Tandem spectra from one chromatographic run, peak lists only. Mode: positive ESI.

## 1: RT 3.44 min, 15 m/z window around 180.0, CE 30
large [> 20 %]: 61.011	72.938	79.022	90.948	132.959	134.956	150.951	152.966	168.961
small [≤ 20 %]: 163.977

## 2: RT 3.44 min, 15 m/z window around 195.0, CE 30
large [> 20 %]: 56.966	74.097	81.070	84.960	89.060	132.958	135.044	173.005	193.049	194.117

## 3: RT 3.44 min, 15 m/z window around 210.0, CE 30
large [> 20 %]: 72.938	81.034	90.948	105.070	150.984	179.000	179.015	180.995	192.994	202.963

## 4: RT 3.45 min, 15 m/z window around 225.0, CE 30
large [> 20 %]: 81.034	84.960	91.055	93.070	95.050	105.070	165.054	221.081	223.005	224.128

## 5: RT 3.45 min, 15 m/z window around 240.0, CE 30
large [> 20 %]: 58.066	81.070	105.070	123.117	208.883	223.005	226.893
small [≤ 20 %]: 72.938	81.034	90.948

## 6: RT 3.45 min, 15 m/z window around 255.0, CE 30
large [> 20 %]: 105.070	223.005
small [≤ 20 %]: 51.941	81.034	90.948	91.055	106.073	196.956	241.016	251.000

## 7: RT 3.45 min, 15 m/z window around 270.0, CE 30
large [> 20 %]: 218.868	230.073	232.070
small [≤ 20 %]: 51.941	57.071	219.873	223.005	226.893	231.076	236.878

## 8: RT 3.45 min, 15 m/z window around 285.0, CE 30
large [> 20 %]: 51.941	63.000	98.985	105.070	125.000	160.976	218.868	226.894	280.169	283.263

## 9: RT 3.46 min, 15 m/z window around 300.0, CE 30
large [> 20 %]: 51.941	72.938	105.070	208.883	218.868	219.874	226.894	236.877	254.888	268.905

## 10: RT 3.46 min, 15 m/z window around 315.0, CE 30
large [> 20 %]: 77.042	86.097	93.037	105.070	150.951	196.957	218.868	226.894	256.090	313.147

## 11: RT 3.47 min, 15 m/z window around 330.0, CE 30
large [> 20 %]: 93.037	95.061	167.073	182.096	328.238
small [≤ 20 %]: 72.081	98.985	136.062	147.149	183.100

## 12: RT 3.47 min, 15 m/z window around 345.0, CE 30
large [> 20 %]: 58.066	77.042	91.058	93.037	149.071	282.123	297.146	329.323	330.326	342.263

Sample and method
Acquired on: Thermo Q Exactive Orbitrap
This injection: method: positive ion mode, C18 reversed phase; material: small molecule standard mixes; run type: standard; pulldowngroup: standards; chromatography: Reversed phase; Thermo Hypersil GOLD aQ C18 (100 x 2.1mm,1.9um); sample source: standards (STD)
Title: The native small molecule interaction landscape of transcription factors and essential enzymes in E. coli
